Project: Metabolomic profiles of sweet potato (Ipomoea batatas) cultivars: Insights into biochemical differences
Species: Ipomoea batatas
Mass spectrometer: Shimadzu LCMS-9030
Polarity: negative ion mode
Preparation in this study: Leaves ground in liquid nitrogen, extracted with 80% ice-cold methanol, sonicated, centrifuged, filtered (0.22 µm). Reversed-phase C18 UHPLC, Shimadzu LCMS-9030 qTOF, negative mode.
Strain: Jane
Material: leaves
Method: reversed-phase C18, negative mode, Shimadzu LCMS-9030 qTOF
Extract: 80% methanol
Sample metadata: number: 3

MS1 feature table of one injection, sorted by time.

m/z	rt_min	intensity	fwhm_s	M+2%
803.317	4.49	2.6e3	5	-
697.343	4.49	1.8e3	10	-
677.283	4.49	1.3e3	18	-
533.297	4.50	1.8e3	6	-
687.291	4.50	1.4e3	4	-
559.255	4.50	1.3e3	7	-
533.248	4.50	1.1e3	2	-
383.139	4.51	1.3e3	6	-
509.238	4.51	1.3e3	9	-
499.159	4.51	1.1e3	4	-
515.251	4.51	1.9e3	6	-
657.258	4.51	1.4e3	12	-
593.226	4.51	2.2e3	7	-
491.286	4.51	1.6e3	8	-
419.229	4.51	1.4e3	6	-
600.291	4.52	1.7e3	5	-
449.276	4.52	1.9e3	5	-
390.193	4.52	1.5e3	5	-
611.329	4.52	1.4e3	4	-
905.426	4.53	1.5e3	6	-
535.270	4.53	1.1e3	3	-
451.200	4.53	1.2e3	1	-
363.194	4.53	1.2e3	7	-
469.171	4.53	1.7e3	7	-
713.361	4.53	1.6e3	4	-
362.191	4.53	1.0e3	5	-
443.229	4.54	2.6e3	7	-
209.095	4.54	2.1e3	5	-
920.445	4.54	1.8e3	5	-
453.225	4.54	1.6e3	8	-
773.396	4.54	1.1e3	4	-
725.342	4.54	1.6e3	7	-
425.182	4.54	1.4e3	5	-
515.266	4.54	1.1e3	2	-
703.294	4.55	1.1e3	3	-
702.288	4.55	1.1e3	2	-
227.129	4.56	2.7e3	5	-
609.259	4.56	1.2e3	9	-
241.049	4.56	1.6e3	5	-
749.342	4.56	1.1e3	6	-
757.388	4.56	3.7e3	5	-
919.441	4.56	3.4e3	5	-
395.206	4.56	1.9e3	6	-
193.087	4.57	2.4e3	4	-
615.280	4.57	1.5e3	4	-
486.243	4.57	1.5e3	6	-
315.127	4.57	2.6e3	5	-
701.281	4.58	2.2e3	7	-
671.402	4.58	1.2e3	5	-
727.355	4.58	1.9e3	7	-
661.250	4.59	2.3e3	8	-
507.225	4.59	1.1e3	10	-
647.412	4.59	1.1e3	2	-
857.404	4.60	2.8e3	10	-
589.324	4.60	1.4e3	24	-
549.198	4.60	1.1e3	14	-
615.284	4.60	1.1e3	3	-
598.281	4.60	2.3e3	5	-
416.208	4.60	1.4e3	4	-
242.176	4.60	1.0e3	3	-
753.356	4.61	2.1e3	9	-
678.246	4.61	1.2e3	5	-
577.194	4.62	2.2e3	6	-
669.387	4.62	1.5e3	5	-
670.258	4.62	1.2e3	10	-
743.325	4.62	1.1e3	9	-
729.371	4.62	2.1e3	6	-
319.122	4.62	1.1e3	7	-
515.284	4.62	1.8e3	10	-
715.260	4.62	1.2e3	4	-
669.255	4.63	3.1e3	16	-
620.268	4.63	1.1e3	2	-
677.248	4.64	2.3e3	5	-
671.268	4.64	1.8e3	6	-
769.352	4.64	1.4e3	10	-
561.198	4.64	1.1e3	7	-
281.137	4.64	3.7e3	6	-
644.366	4.65	1.9e3	6	-
349.124	4.65	1.4e3	5	-
770.258	4.65	1.3e3	5	-
888.418	4.66	1.6e3	4	-
354.087	4.67	1.1e3	6	-
195.139	4.68	1.3e3	3	-
719.260	4.68	1.0e3	5	-
911.477	4.68	1.6e3	8	-
737.243	4.68	1.1e3	7	-
720.266	4.69	1.6e3	5	-
688.356	4.69	1.2e3	6	-
559.256	4.69	3.2e3	7	-
515.250	4.69	1.0e3	3	-
625.254	4.69	1.6e3	6	-
602.356	4.69	1.2e3	6	-
605.319	4.69	1.1e3	7	-
602.270	4.70	1.4e3	7	-
707.348	4.70	1.2e3	10	-
751.342	4.70	1.4e3	11	-
560.260	4.70	1.2e3	6	-
599.253	4.71	1.2e3	8	-
579.279	4.71	3.5e3	5	-
601.267	4.71	3.3e3	9	-
920.445	4.71	2.3e3	5	-
646.260	4.71	3.1e3	7	-
605.291	4.71	1.4e3	3	-
757.388	4.72	2.5e3	6	-
329.234	4.72	2.2e3	9	-
521.230	4.73	1.9e3	6	-
653.184	4.73	1.2e3	6	-
522.245	4.73	1.2e3	5	-
586.201	4.74	1.4e3	6	-
705.253	4.74	1.3e3	5	-
322.203	4.74	1.3e3	4	-
479.207	4.75	3.8e3	10	-
587.212	4.75	2.5e3	6	-
749.245	4.75	1.5e3	5	-
661.191	4.75	1.4e3	6	-
799.399	4.76	1.2e3	6	-
728.267	4.76	3.7e3	5	-
585.197	4.76	3.6e3	5	-
481.203	4.76	3.1e3	6	-
579.269	4.76	2.6e3	1	-
641.263	4.77	3.4e3	5	-
913.476	4.77	1.1e3	2	-
947.435	4.77	1.0e3	4	-
684.277	4.78	2.2e3	5	-
729.270	4.78	1.5e3	5	-
575.215	4.78	1.3e3	8	-
579.259	4.78	3.2e3	10	-
482.205	4.78	1.1e3	5	-
208.142	4.79	1.3e3	4	-
585.274	4.79	1.3e3	5	-
775.356	4.79	1.1e3	5	-
785.384	4.80	1.1e3	6	-
571.400	4.80	1.3e3	5	-
591.303	4.80	3.4e3	11	-
609.259	4.80	1.3e3	9	-
582.278	4.81	2.2e3	4	-
583.273	4.81	1.4e3	10	-
629.227	4.81	1.1e3	6	-
647.408	4.81	1.0e3	1	-
522.248	4.82	1.5e3	6	-
590.291	4.82	1.0e3	5	-
619.264	4.83	1.2e3	5	-
515.241	4.84	1.1e3	3	-
599.284	4.85	1.1e3	4	-
537.264	4.85	1.3e3	7	-
582.284	4.86	2.4e3	6	-
239.129	4.87	2.6e3	4	-
321.138	4.87	3.0e3	6	-
223.110	4.87	1.8e3	7	-
592.306	4.87	1.3e3	10	-
351.135	4.87	1.0e3	6	-
545.298	4.88	1.4e3	12	-
294.179	4.88	4.0e3	5	-
598.281	4.88	2.4e3	6	-
236.105	4.89	3.3e3	4	-
221.155	4.89	1.4e3	5	-
515.287	4.89	1.7e3	9	-
589.288	4.89	3.1e3	12	-
619.252	4.89	1.1e3	2	-
361.164	4.90	3.8e3	6	-
559.263	4.91	1.6e3	2	-
442.191	4.93	1.7e3	7	-
341.234	4.96	1.0e3	10	-
842.413	4.98	1.1e3	9	-
583.217	4.99	2.1e3	6	-
194.082	4.99	1.4e3	5	-
621.215	4.99	1.7e3	6	-
509.238	4.99	1.4e3	6	-
553.227	4.99	3.4e3	6	-
971.488	5.00	1.1e3	4	-
727.242	5.00	1.7e3	6	-
841.409	5.01	2.1e3	8	-
487.376	5.02	1.0e3	4	-
691.356	5.05	2.0e3	12	-
435.216	5.06	2.4e3	6	-
727.333	5.06	1.8e3	11	-
507.218	5.06	1.2e3	6	-
737.362	5.06	4.2e3	11	-
429.250	5.07	1.1e3	12	-
648.276	5.13	2.6e3	5	-
603.282	5.14	2.9e3	6	-
563.277	5.14	2.4e3	6	-
604.286	5.15	1.2e3	5	-
449.174	5.17	1.3e3	5	-
477.224	5.20	1.4e3	7	-
403.177	5.21	1.2e3	5	-
521.277	5.23	2.1e3	11	-
523.291	5.24	1.7e3	12	-
903.447	5.24	1.5e3	5	-
593.132	5.24	3.4e3	5	-
561.209	5.25	2.0e3	8	-
733.346	5.25	1.1e3	6	-
495.228	5.27	1.2e3	9	-
563.267	5.27	1.1e3	7	-
565.279	5.28	3.7e3	11	-
549.105	5.28	2.6e3	6	-
529.303	5.28	2.1e3	11	-
527.287	5.29	1.3e3	5	-
561.273	5.30	1.8e3	8	-
567.277	5.30	1.5e3	6	-
